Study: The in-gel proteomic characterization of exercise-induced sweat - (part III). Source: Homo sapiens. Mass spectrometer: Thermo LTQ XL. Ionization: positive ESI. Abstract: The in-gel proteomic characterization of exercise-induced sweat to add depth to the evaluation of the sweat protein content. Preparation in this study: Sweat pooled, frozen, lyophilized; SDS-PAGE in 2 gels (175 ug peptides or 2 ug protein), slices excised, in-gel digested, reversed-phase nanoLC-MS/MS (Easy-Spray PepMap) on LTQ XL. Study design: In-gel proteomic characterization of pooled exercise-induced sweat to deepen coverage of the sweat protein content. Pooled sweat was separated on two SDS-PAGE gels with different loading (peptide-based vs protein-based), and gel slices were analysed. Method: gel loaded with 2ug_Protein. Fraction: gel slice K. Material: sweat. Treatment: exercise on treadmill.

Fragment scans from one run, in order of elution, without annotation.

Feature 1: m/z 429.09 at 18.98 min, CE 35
341.06: 100
411.19: 9
410.22: 7
293.16: 7
318.98: 7
358.98: 5
419.49: 5
358.35: 5
420.47: 3
314.98: 3
335.05: 3
357.57: 2
412.24: 2

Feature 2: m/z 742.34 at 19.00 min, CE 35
724.52: 100
466.30: 57
723.63: 56
712.43: 38
706.49: 33
722.87: 18
520.35: 15
681.41: 15
705.50: 14
413.25: 14
725.33: 13
447.34: 11
578.37: 11
682.44: 11
278.20: 11
694.56: 11
707.53: 11
560.32: 10
698.42: 9
711.39: 9
596.40: 9
502.37: 9
408.13: 8
733.00: 8
649.73: 8
696.49: 7
315.07: 7
628.32: 7
448.31: 7
595.46: 7
484.35: 7
693.63: 7
277.09: 7
379.32: 6
485.32: 6
429.15: 6

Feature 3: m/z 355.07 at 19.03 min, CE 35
266.97: 100
284.85: 18
337.19: 6
339.14: 4
336.40: 3
268.90: 2

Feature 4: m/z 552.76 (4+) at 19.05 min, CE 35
493.36: 100
513.35: 61
535.36: 52
543.56: 38
848.54: 33
536.35: 32
422.30: 29
534.40: 24
257.28: 22
849.28: 22
527.70: 21
726.65: 19
438.32: 18
628.46: 17
791.05: 16
521.94: 15
518.57: 15
544.48: 14
514.40: 14
416.35: 14
698.78: 13
425.35: 12
807.82: 11
697.84: 10
314.85: 9
517.92: 9
526.62: 8
566.41: 8
791.85: 8
693.32: 8
662.74: 8
298.16: 8
728.77: 7
377.24: 6
397.25: 6
508.13: 6

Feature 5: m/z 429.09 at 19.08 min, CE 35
341.01: 100
411.13: 10
358.37: 8
293.06: 7
318.97: 6
419.59: 5
358.99: 5
410.31: 4
315.11: 4
334.94: 4
420.55: 3

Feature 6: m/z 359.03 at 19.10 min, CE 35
341.08: 100
175.14: 26
350.35: 22
342.18: 21
324.23: 20
340.38: 20
270.04: 18
269.04: 10
329.40: 9
349.56: 9
271.03: 7
358.66: 7
268.09: 6
323.17: 6
313.03: 5
327.20: 5
158.05: 5
287.26: 5
244.20: 5
336.42: 4
264.87: 4
328.45: 4
287.97: 4
326.59: 3
315.05: 3
338.16: 3
156.97: 2
299.18: 2
278.94: 2

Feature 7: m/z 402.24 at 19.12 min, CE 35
384.40: 100
385.37: 32
175.02: 23
383.70: 22
367.34: 22
387.08: 8
386.08: 8
366.39: 7
392.56: 6
393.52: 6
368.36: 5
348.19: 5
324.43: 4
325.34: 4
288.12: 4
158.07: 3
365.33: 3
297.19: 3
210.05: 2
157.21: 2

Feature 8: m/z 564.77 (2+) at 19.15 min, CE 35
513.45: 100
628.46: 87
814.51: 28
547.13: 28
483.19: 24
598.25: 18
246.30: 14
865.39: 13
757.50: 13
885.60: 12
616.40: 12
354.10: 12
297.10: 10
443.38: 10
258.18: 7
581.22: 6
555.96: 5
373.21: 5
752.31: 4
580.20: 4
466.24: 4
936.39: 4
465.29: 4
501.28: 4
226.08: 4
538.15: 3
337.16: 3
416.36: 3
484.21: 3
187.05: 3
546.31: 3
883.51: 3
302.15: 3
245.70: 3
599.38: 2
555.18: 2

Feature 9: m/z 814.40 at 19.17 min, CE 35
513.46: 100
628.46: 3

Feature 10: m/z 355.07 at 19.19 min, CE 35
267.00: 100
337.11: 71
309.11: 44
297.06: 32
336.32: 28
326.11: 22
298.08: 19
226.12: 18
270.19: 16
285.00: 15
279.11: 10
327.11: 9
308.35: 9
284.29: 9
338.13: 7
213.05: 5
208.25: 4
310.22: 4
283.13: 4
280.09: 4
339.07: 4
227.10: 4
268.07: 3
252.14: 3
269.17: 3
209.16: 3
147.03: 2
292.12: 2

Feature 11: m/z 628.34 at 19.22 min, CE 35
513.38: 100
610.50: 2

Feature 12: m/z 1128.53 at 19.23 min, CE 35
513.39: 100
1110.65: 81
999.66: 5
1111.78: 3
496.42: 3

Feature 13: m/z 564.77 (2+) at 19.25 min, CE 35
513.43: 100
628.47: 89
814.53: 30
483.17: 24
598.22: 21
546.93: 19
246.21: 16
885.58: 14
865.33: 13
616.30: 12
757.59: 12
354.11: 11
443.34: 10
297.12: 10
258.07: 6
581.30: 6
556.02: 6
547.60: 5
752.31: 5
466.31: 5
373.20: 4
465.31: 4
936.42: 4
580.35: 4
416.40: 4
302.15: 3
226.11: 3
883.46: 3
484.24: 3
309.18: 3
599.35: 2
187.06: 2
337.13: 2
359.35: 2
175.25: 2
501.45: 2

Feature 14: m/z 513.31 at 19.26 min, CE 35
496.38: 100
495.38: 51
339.25: 40
311.23: 37
268.14: 34
175.12: 32
453.31: 29
479.41: 20
356.25: 14
338.39: 9
155.11: 9
326.17: 9
478.60: 9
255.21: 8
416.37: 7
381.32: 6
451.44: 4
357.26: 4
186.05: 4
435.38: 4
240.03: 4
246.31: 3
359.32: 3
366.32: 3
461.49: 3
157.01: 3
342.20: 3
158.06: 3
399.46: 3
450.79: 2
269.17: 2
477.59: 2
467.40: 2
321.21: 2
226.18: 2

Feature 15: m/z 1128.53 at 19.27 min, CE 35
513.42: 100
1110.61: 76
999.63: 5
1111.59: 3
496.52: 3

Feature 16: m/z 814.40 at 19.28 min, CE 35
513.42: 100
628.49: 3

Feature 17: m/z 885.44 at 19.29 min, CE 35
513.43: 100
496.36: 3
628.56: 3

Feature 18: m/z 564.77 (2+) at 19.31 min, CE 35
513.49: 100
628.40: 86
814.53: 29
483.13: 26
598.25: 21
246.11: 17
546.82: 17
865.35: 14
354.05: 13
757.61: 13
885.55: 13
616.35: 11
443.38: 10
297.15: 9
258.13: 7
547.49: 7
581.33: 7
936.37: 5
466.25: 4
373.16: 4
752.51: 4
226.15: 4
555.80: 4
465.19: 4
501.33: 4
302.15: 3
416.31: 3
337.13: 3
580.28: 3
244.05: 3
599.40: 3
175.13: 3
538.27: 3
883.50: 2
484.29: 2
187.05: 2

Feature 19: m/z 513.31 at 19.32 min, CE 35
496.38: 100
495.41: 52
339.26: 41
311.24: 40
268.12: 37
453.36: 33
175.07: 32
479.38: 22
356.27: 13
155.08: 9
338.42: 9
255.07: 9
478.50: 8
326.33: 8
416.33: 7
381.32: 6
186.18: 5
451.46: 5
435.36: 5
461.30: 4
357.28: 4
239.92: 4
246.17: 4
157.06: 4
366.31: 4
359.34: 3
158.04: 3
342.23: 3
450.75: 3
399.44: 3
321.20: 2
226.16: 2
408.36: 2
229.24: 2
467.47: 2
434.31: 2

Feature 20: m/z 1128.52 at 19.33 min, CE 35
513.44: 100
1110.66: 79
999.62: 5
1111.65: 3
496.45: 2

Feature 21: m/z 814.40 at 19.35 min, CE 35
513.45: 100
628.45: 3
496.45: 2

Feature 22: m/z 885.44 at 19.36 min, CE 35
513.44: 100
496.44: 3
628.41: 2

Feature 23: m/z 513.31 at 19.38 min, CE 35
496.39: 100
495.42: 54
339.25: 39
311.20: 38
268.11: 34
175.09: 33
453.38: 32
479.46: 23
356.26: 13
255.11: 9
155.02: 9
338.46: 8
326.33: 7
478.51: 7
416.31: 7
451.47: 5
381.35: 5
186.12: 5
435.37: 4
357.31: 4
366.32: 4
461.42: 4
240.03: 4
399.32: 4
359.29: 3
342.38: 3
157.08: 3
467.42: 3
246.17: 3
321.17: 3
226.13: 3
172.16: 2
408.30: 2
269.20: 2
229.16: 2
158.08: 2

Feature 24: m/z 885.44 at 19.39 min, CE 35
513.44: 100
496.44: 3
628.49: 2

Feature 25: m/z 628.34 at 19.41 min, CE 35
513.42: 100
610.51: 2

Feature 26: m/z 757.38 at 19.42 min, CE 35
513.44: 100
739.51: 6

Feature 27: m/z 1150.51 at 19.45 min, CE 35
1132.60: 100
535.30: 27
994.58: 21
976.61: 14
1114.65: 13
475.41: 12
638.35: 11
517.32: 10
1090.61: 6
1133.68: 5
1115.65: 5
650.53: 4
379.37: 3
620.35: 3
1021.66: 3
513.52: 3
1072.61: 3

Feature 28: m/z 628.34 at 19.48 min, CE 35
513.41: 100
610.48: 3

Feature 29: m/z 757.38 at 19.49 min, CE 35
513.40: 100
739.47: 6

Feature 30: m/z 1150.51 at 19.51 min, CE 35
1132.64: 100
535.40: 28
994.67: 21
976.53: 13
1114.64: 13
475.32: 12
638.33: 11
517.38: 9
1090.53: 7
1115.63: 4
1133.72: 4
650.46: 4
379.28: 4
1072.59: 4
513.46: 4
1021.61: 3
620.36: 3

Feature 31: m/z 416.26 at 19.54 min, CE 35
399.35: 100
381.33: 67
175.20: 53
229.13: 30
398.32: 18
158.12: 14
382.43: 13
215.01: 8
171.05: 8
242.02: 7
327.99: 7
186.11: 7
196.92: 6
246.14: 6
143.13: 5
286.11: 5
211.18: 4
157.05: 4
364.40: 3
370.33: 3
326.98: 3
374.45: 2

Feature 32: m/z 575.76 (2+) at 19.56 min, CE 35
513.44: 100
567.03: 85
638.34: 83
620.35: 25
514.42: 13
639.41: 11
511.51: 10
566.31: 10
621.36: 6
557.69: 6
558.48: 5
509.18: 3
976.55: 3
523.37: 2

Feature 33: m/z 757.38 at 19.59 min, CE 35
513.38: 100
739.51: 6

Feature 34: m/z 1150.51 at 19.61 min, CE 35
1132.64: 100
535.38: 25
994.64: 22
976.53: 13
475.35: 12
1114.70: 12
517.35: 9
638.51: 8
1090.74: 6
1133.65: 5
1115.69: 4
650.48: 4
379.39: 3
620.32: 3
1072.67: 3
1021.61: 3
513.48: 3
637.90: 2

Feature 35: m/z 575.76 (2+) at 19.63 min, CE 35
513.41: 100
566.89: 88
638.32: 83
620.34: 25
514.44: 10
639.32: 10
511.44: 9
558.13: 7
621.35: 6
557.20: 4
523.28: 3
509.35: 2

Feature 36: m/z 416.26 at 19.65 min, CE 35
399.39: 100
381.31: 79
175.09: 58
229.22: 32
398.54: 28
158.13: 16
382.39: 13
328.03: 11
215.09: 9
242.01: 8
171.11: 7
186.13: 7
246.27: 6
286.28: 5
197.04: 5
143.13: 4
327.03: 4
157.12: 4
364.23: 4
311.29: 4
397.66: 3
211.17: 3
374.40: 3
370.13: 3
169.12: 2

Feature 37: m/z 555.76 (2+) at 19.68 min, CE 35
513.44: 100
547.06: 55
538.29: 42
814.52: 40
628.46: 38
598.38: 28
483.15: 17
537.22: 16
545.94: 15
599.50: 14
246.18: 12
297.08: 12
298.21: 12
865.48: 11
581.39: 10
580.34: 8
354.03: 5
539.23: 4
514.43: 4
757.51: 4
536.41: 4
443.44: 4
280.16: 4
543.28: 4
936.59: 4
392.15: 4
491.29: 4
465.25: 4
597.69: 3
466.15: 3
359.38: 3
796.52: 3
495.38: 3
252.24: 3
279.14: 3
848.32: 3

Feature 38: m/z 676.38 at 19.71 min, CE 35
658.53: 100
502.46: 96
389.38: 91
258.13: 76
270.07: 74
512.28: 61
530.33: 59
276.25: 57
657.93: 47
288.15: 43
401.28: 40
494.32: 33
240.10: 31
399.32: 28
484.36: 28
628.48: 24
373.28: 23
381.12: 22
371.18: 20
485.31: 19
640.48: 19
372.24: 19
383.24: 18
354.21: 18
243.26: 17
356.30: 17
417.23: 16
467.42: 15
425.20: 15
659.39: 15
641.43: 14
466.49: 14
646.72: 14
398.53: 13
330.22: 12
222.09: 12

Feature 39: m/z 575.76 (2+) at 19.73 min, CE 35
513.40: 100
638.37: 83
567.03: 83
620.34: 25
514.43: 12
566.34: 11
639.45: 10
511.36: 9
558.17: 8
621.36: 6
557.25: 4
509.29: 3
523.30: 2

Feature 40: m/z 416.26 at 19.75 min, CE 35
399.29: 100
381.32: 72
175.08: 55
229.11: 29
398.25: 21
158.13: 15
382.30: 14
328.12: 10
241.99: 9
186.09: 8
215.19: 7
170.98: 7
196.88: 6
246.18: 6
286.23: 5
143.17: 4
327.07: 4
157.07: 4
211.15: 3
311.33: 3
374.33: 3
212.16: 2
356.41: 2
338.26: 2
